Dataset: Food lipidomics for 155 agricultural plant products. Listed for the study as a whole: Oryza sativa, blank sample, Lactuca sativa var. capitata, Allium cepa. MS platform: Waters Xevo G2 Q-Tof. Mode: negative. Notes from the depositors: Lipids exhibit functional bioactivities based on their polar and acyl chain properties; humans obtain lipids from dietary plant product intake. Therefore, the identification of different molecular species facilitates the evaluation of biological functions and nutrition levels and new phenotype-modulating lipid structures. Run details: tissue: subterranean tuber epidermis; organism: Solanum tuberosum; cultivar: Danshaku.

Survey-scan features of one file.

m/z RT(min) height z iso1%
217.852 2.66 1.6e2 - -
259.817 2.66 1.4e2 - -
426.171 2.67 5.3e2 - -
400.132 2.68 5.1e2 - -
381.162 2.68 3.5e2 - -
199.806 2.68 3.4e2 - -
439.184 2.68 2.7e2 - -
144.879 2.68 1.9e2 - -
123.054 2.68 1.3e2 - -
659.399 2.68 4.1e2 - -
162.840 2.68 4.0e2 - -
643.413 2.68 3.1e2 - -
191.018 2.68 2.4e2 - -
320.715 2.70 3.5e2 - -
427.164 2.70 2.7e2 - -
223.835 2.71 2.0e2 - -
136.050 2.71 1.8e2 - -
611.349 2.72 2.7e2 - -
255.820 2.74 4.4e2 - -
141.021 2.74 1.3e2 - -
160.843 2.74 1.7e2 - -
781.464 2.75 5.3e2 - -
263.892 2.75 4.4e2 - -
189.859 2.75 2.7e2 - -
123.059 2.75 1.5e2 - -
322.718 2.75 4.1e2 - -
122.039 2.76 2.9e2 - -
465.298 2.76 3.5e2 - -
610.353 2.76 3.4e2 - -
121.030 2.76 2.2e2 - -
191.020 2.76 1.8e2 - -
142.884 2.76 1.8e2 - -
144.925 2.77 3.1e2 - -
160.839 2.77 2.8e2 - -
771.427 2.77 1.3e2 - -
782.495 2.77 1.6e2 - -
177.902 2.78 2.3e2 - -
465.310 2.78 1.6e2 - -
146.963 2.79 1.2e2 - -
199.807 2.79 3.8e2 - -
101.935 2.80 1.6e2 - -
221.841 2.81 5.6e2 - -
130.041 2.81 1.9e2 - -
399.928 2.81 1.2e2 - -
324.710 2.82 1.3e2 - -
195.814 2.82 4.1e2 - -
162.839 2.82 2.8e2 - -
261.893 2.82 3.7e2 - -
322.714 2.82 3.3e2 - -
243.900 2.83 3.0e2 - -
263.892 2.84 2.2e2 - -
223.842 2.84 1.6e2 - -
195.810 2.84 5.3e2 - -
765.481 2.85 4.4e2 - -
146.967 2.85 1.8e2 - -
199.808 2.85 3.1e2 - -
160.843 2.86 2.8e2 - -
106.040 2.86 1.8e2 - -
148.051 2.86 1.6e2 - -
671.476 2.86 1.1e2 - -
384.163 2.88 4.9e2 - -
259.819 2.88 2.5e2 - -
136.055 2.88 1.3e2 - -
121.042 2.88 2.4e2 - -
508.343 2.88 2.2e2 - -
133.040 2.88 2.7e2 - -
182.835 2.88 2.2e2 - -
416.072 2.89 4.4e2 - -
430.624 2.89 1.9e2 - -
191.021 2.89 1.5e2 - -
476.088 2.90 3.7e2 - -
401.152 2.90 2.9e2 - -
613.406 2.91 2.1e2 - -
374.135 2.91 5.5e2 - -
196.884 2.91 2.9e2 - -
101.936 2.91 1.6e2 - -
255.822 2.92 4.8e2 - -
376.135 2.92 2.5e2 - -
403.168 2.92 2.4e2 - -
218.878 2.93 1.4e2 - -
356.166 2.94 2.6e2 - -
384.161 2.94 2.5e2 - -
187.861 2.94 1.7e2 - -
263.893 2.94 1.6e2 - -
160.842 2.94 2.4e2 - -
123.058 2.94 2.4e2 - -
299.202 2.94 2.6e2 - -
223.838 2.94 2.1e2 - -
130.041 2.94 1.6e2 - -
182.836 2.95 1.5e2 - -
257.821 2.96 3.6e2 - -
142.881 2.96 2.5e2 - -
144.925 2.96 2.2e2 - -
199.806 2.96 4.2e2 - -
606.406 2.98 4.1e2 - -
146.965 2.98 2.9e2 - -
201.857 2.98 2.8e2 - -
107.028 2.98 2.0e2 - -
781.470 2.99 2.7e2 - -
752.476 2.99 2.5e2 - -
444.086 2.99 1.3e2 - -
263.892 2.99 1.4e2 - -
121.031 3.00 1.7e2 - -
297.870 3.00 1.4e2 - -
162.847 3.01 3.5e2 - -
606.421 3.01 2.6e2 - -
223.837 3.01 2.4e2 - -
320.718 3.01 2.8e2 - -
191.018 3.01 1.7e2 - -
263.882 3.02 1.9e2 - -
359.869 3.02 1.2e2 - -
322.717 3.03 4.3e2 - -
199.807 3.03 3.1e2 - -
144.882 3.03 3.4e2 - -
299.865 3.03 1.3e2 - -
144.879 3.04 2.3e2 - -
322.712 3.04 3.6e2 - -
357.882 3.04 3.0e2 - -
177.909 3.04 1.7e2 - -
623.356 3.05 3.0e2 - -
318.717 3.05 3.0e2 - -
115.921 3.05 3.7e2 - -
671.470 3.05 2.0e2 - -
148.054 3.06 1.6e2 - -
182.840 3.06 1.2e2 - -
134.039 3.07 1.2e2 - -
199.808 3.08 2.4e2 - -
137.014 3.08 1.3e2 - -
119.024 3.08 1.7e2 - -
261.892 3.08 1.6e2 - -
297.874 3.08 1.5e2 - -
255.824 3.09 3.4e2 - -
261.897 3.09 2.8e2 - -
191.023 3.09 1.7e2 - -
595.417 3.10 1.4e2 - -
195.813 3.10 4.4e2 - -
318.720 3.10 1.1e2 - -
158.978 3.11 4.7e2 - -
109.041 3.11 4.5e2 - -
162.841 3.11 2.8e2 - -
695.466 3.11 1.9e2 - -
223.843 3.11 1.2e2 - -
142.883 3.12 5.3e2 - -
320.717 3.12 2.6e2 - -
107.026 3.12 2.0e2 - -
257.821 3.13 5.5e2 - -
583.380 3.13 3.7e2 1 37
191.015 3.13 2.2e2 - -
160.842 3.13 2.4e2 - -
106.045 3.13 1.9e2 - -
115.920 3.13 1.1e2 - -
195.810 3.13 5.1e2 - -
255.821 3.13 3.0e2 - -
146.871 3.14 2.6e2 - -
324.715 3.15 3.6e2 - -
160.847 3.15 2.2e2 - -
698.285 3.15 1.8e2 - -
121.043 3.16 2.7e2 - -
658.441 3.16 1.9e2 - -
754.501 3.16 1.7e2 - -
133.042 3.16 1.2e2 - -
109.043 3.17 2.4e2 - -
148.051 3.17 2.2e2 - -
144.924 3.17 1.4e2 - -
735.263 3.17 1.3e2 - -
840.556 3.17 1.1e2 - -
146.962 3.18 1.9e2 - -
261.897 3.18 1.4e2 - -
504.375 3.19 3.0e2 - -
503.367 3.20 4.5e2 - -
299.203 3.21 1.8e2 - -
121.038 3.21 2.5e2 - -
109.038 3.22 3.6e2 - -
144.881 3.22 2.3e2 - -
160.843 3.22 1.6e2 - -
838.494 3.22 4.2e2 - -
120.059 3.22 2.8e2 - -
142.884 3.23 2.1e2 - -
255.825 3.23 2.0e2 - -
116.926 3.23 3.3e2 - -
856.496 3.23 2.0e2 - -
322.717 3.23 4.6e2 - -
221.845 3.23 3.8e2 - -
123.055 3.23 1.9e2 - -
195.815 3.24 3.5e2 - -
243.895 3.24 2.5e2 - -
951.473 3.24 1.5e2 - -
134.897 3.24 1.2e2 - -
595.424 3.24 2.0e2 - -
815.459 3.24 1.6e2 - -
531.370 3.25 4.0e2 - -
532.371 3.25 3.8e2 - -
322.712 3.26 4.3e2 - -
257.820 3.26 2.6e2 - -
608.429 3.26 3.5e2 - -
255.826 3.27 2.8e2 - -
101.934 3.27 1.6e2 - -
121.028 3.27 1.1e2 - -
841.495 3.27 5.6e2 - -
531.356 3.27 3.4e2 - -
199.806 3.27 3.3e2 - -
696.435 3.27 2.8e2 - -
182.838 3.27 2.0e2 - -
191.024 3.28 3.0e2 - -
636.408 3.28 1.4e2 - -
299.201 3.28 4.1e2 - -
191.018 3.28 2.8e2 - -
614.403 3.28 1.9e2 - -
106.038 3.28 1.2e2 - -
613.407 3.30 2.5e2 - -
142.881 3.31 1.5e2 - -
637.408 3.31 1.7e2 - -
829.484 3.32 5.0e2 1 73
221.842 3.33 5.5e2 - -
625.408 3.33 5.1e2 - -
101.936 3.33 2.8e2 - -
736.494 3.33 3.7e2 1 45
402.162 3.33 3.7e2 - -
765.462 3.34 1.8e2 - -
136.052 3.34 1.8e2 - -
385.200 3.34 2.0e2 - -
116.927 3.34 1.9e2 - -
695.469 3.34 1.7e2 - -
383.192 3.34 5.6e2 - -
517.388 3.34 3.9e2 - -
324.714 3.34 3.0e2 - -
159.977 3.34 2.1e2 - -
670.475 3.34 1.4e2 - -
107.024 3.34 1.2e2 - -
160.839 3.35 2.0e2 - -
109.040 3.35 5.0e2 - -
384.198 3.35 4.2e2 - -
255.821 3.35 2.7e2 - -
243.900 3.36 2.2e2 - -
299.199 3.36 3.2e2 - -
610.380 3.36 2.4e2 - -
1143.639 3.37 4.5e2 - -
412.194 3.37 3.6e2 - -
635.451 3.38 5.6e2 - -
624.440 3.39 4.2e2 - -
940.475 3.39 2.4e2 - -
700.291 3.39 1.1e2 - -
953.459 3.40 5.1e2 - -
665.405 3.41 1.8e2 - -
199.802 3.41 1.5e2 - -
182.837 3.43 1.8e2 - -
320.721 3.44 3.9e2 - -
106.040 3.44 2.4e2 - -
136.894 3.44 1.3e2 - -
805.502 3.45 2.0e2 - -
731.515 3.45 5.6e2 - -
191.022 3.45 3.6e2 - -
136.050 3.45 2.8e2 - -
144.926 3.45 2.1e2 - -
748.523 3.45 1.1e2 - -
195.811 3.46 4.8e2 - -
255.822 3.46 3.3e2 - -
845.498 3.46 2.1e2 - -
609.397 3.46 1.2e2 - -
219.950 3.46 1.1e2 - -
843.511 3.46 4.5e2 - -
550.385 3.46 2.7e2 - -
780.484 3.46 2.4e2 - -
221.845 3.47 4.9e2 - -
261.890 3.47 3.4e2 - -
738.509 3.47 5.2e2 - -
748.502 3.47 1.6e2 - -
219.840 3.48 5.4e2 - -
182.839 3.48 1.7e2 - -
200.856 3.48 2.2e2 - -
124.050 3.49 1.2e2 - -
738.519 3.49 5.4e2 1 42
148.050 3.49 1.6e2 - -
580.127 3.50 2.2e2 - -
109.041 3.50 5.3e2 - -
320.716 3.50 2.9e2 - -
1020.603 3.50 2.0e2 - -
695.467 3.50 1.9e2 - -
121.037 3.50 1.7e2 - -
1095.563 3.50 5.4e2 1 90
145.051 3.51 2.5e2 - -
974.540 3.51 2.3e2 - -
1053.496 3.51 1.9e2 - -
1050.564 3.51 1.3e2 - -
843.512 3.55 5.3e2 - -
899.510 3.55 3.8e2 - -
318.714 3.55 2.2e2 - -
972.424 3.55 2.2e2 - -
121.041 3.56 2.6e2 - -
101.937 3.56 1.8e2 - -
789.515 3.56 1.7e2 - -
1135.633 3.58 3.0e2 - -
107.024 3.58 2.8e2 - -
144.883 3.58 2.5e2 - -
961.430 3.58 2.0e2 - -
974.445 3.58 1.1e2 - -
134.036 3.59 2.0e2 - -
560.398 3.59 1.9e2 - -
763.513 3.61 5.1e2 - -
355.322 3.61 4.5e2 - -
320.722 3.61 2.6e2 - -
1512.012 3.63 4.8e2 - -
756.486 3.63 3.0e2 - -
891.522 3.63 2.4e2 - -
802.453 3.63 2.3e2 - -
685.469 3.64 2.9e2 - -
875.485 3.64 1.8e2 - -
861.540 3.64 1.3e2 - -
485.292 3.64 1.2e2 - -
195.810 3.65 4.2e2 - -
559.411 3.65 3.8e2 - -
773.526 3.65 2.3e2 - -
299.205 3.65 2.2e2 - -
197.804 3.66 3.3e2 - -
890.508 3.66 3.3e2 - -
142.038 3.67 3.0e2 - -
1122.643 3.67 2.4e2 - -
772.520 3.67 5.0e2 - -
766.511 3.67 4.4e2 - -
705.473 3.67 2.4e2 - -
697.479 3.68 1.7e2 - -
874.591 3.68 1.6e2 - -
138.019 3.68 1.5e2 - -
130.043 3.69 2.3e2 - -
671.468 3.69 1.9e2 - -
318.719 3.69 1.6e2 - -
693.434 3.70 5.0e2 - -
1097.578 3.70 4.5e2 - -
694.432 3.70 3.6e2 - -
1035.559 3.72 4.8e2 - -
977.390 3.72 3.4e2 - -
695.452 3.72 3.0e2 - -
974.459 3.72 2.6e2 - -
792.553 3.72 2.5e2 - -
142.885 3.72 2.4e2 - -
710.494 3.73 2.8e2 - -
107.026 3.73 1.2e2 - -
863.562 3.78 1.9e2 - -
786.523 3.83 5.1e2 - -
841.537 3.83 4.5e2 - -
765.536 3.83 3.9e2 - -
191.021 3.83 2.3e2 - -
142.882 3.83 1.6e2 - -
698.474 3.85 3.8e2 - -
121.034 3.87 3.7e2 - -
842.530 3.87 3.4e2 - -
814.511 3.88 5.2e2 - -
1123.655 3.88 1.9e2 - -
812.538 3.90 3.9e2 - -
789.542 3.90 3.6e2 - -
106.043 3.90 1.5e2 - -
299.202 3.92 4.6e2 - -
750.532 3.92 3.4e2 1 50
568.493 3.92 3.1e2 - -
876.505 3.92 2.6e2 - -
777.546 3.93 4.7e2 - -
120.055 3.93 2.6e2 - -
876.487 3.93 1.5e2 - -
714.557 3.93 4.4e2 - -
784.508 3.93 4.4e2 1 34
833.520 3.93 1.8e2 - -
1557.094 3.95 4.4e2 - -
868.525 3.95 2.9e2 - -
771.527 3.96 1.5e2 - -
833.535 3.98 2.4e2 - -
1584.121 3.98 1.5e2 - -
841.564 4.00 1.9e2 - -
766.538 4.03 5.3e2 - -
767.538 4.06 4.7e2 - -
694.440 4.06 4.2e2 - -
840.577 4.06 3.6e2 - -
320.720 4.06 2.4e2 - -
191.017 4.06 1.5e2 - -
953.586 4.08 3.7e2 - -
299.200 4.08 2.9e2 - -
843.547 4.11 3.8e2 - -
486.377 4.11 3.5e2 - -
765.520 4.11 1.6e2 - -
121.039 4.12 2.2e2 - -
221.845 4.12 1.2e2 - -
978.585 4.13 3.7e2 - -
790.518 4.13 3.5e2 - -
453.433 4.13 2.5e2 - -
868.531 4.13 2.4e2 - -
670.459 4.13 1.9e2 - -
696.458 4.13 5.2e2 - -
798.543 4.13 4.7e2 - -
895.562 4.13 1.8e2 - -
671.465 4.14 4.3e2 - -
191.015 4.14 4.1e2 - -
320.717 4.14 3.4e2 - -
764.533 4.14 3.3e2 - -
878.532 4.14 3.2e2 - -
106.042 4.14 3.2e2 - -
691.424 4.14 2.8e2 - -
774.556 4.14 2.4e2 - -
696.469 4.14 4.5e2 - -
735.497 4.14 2.2e2 - -
1585.124 4.14 1.8e2 - -
134.039 4.14 1.5e2 - -
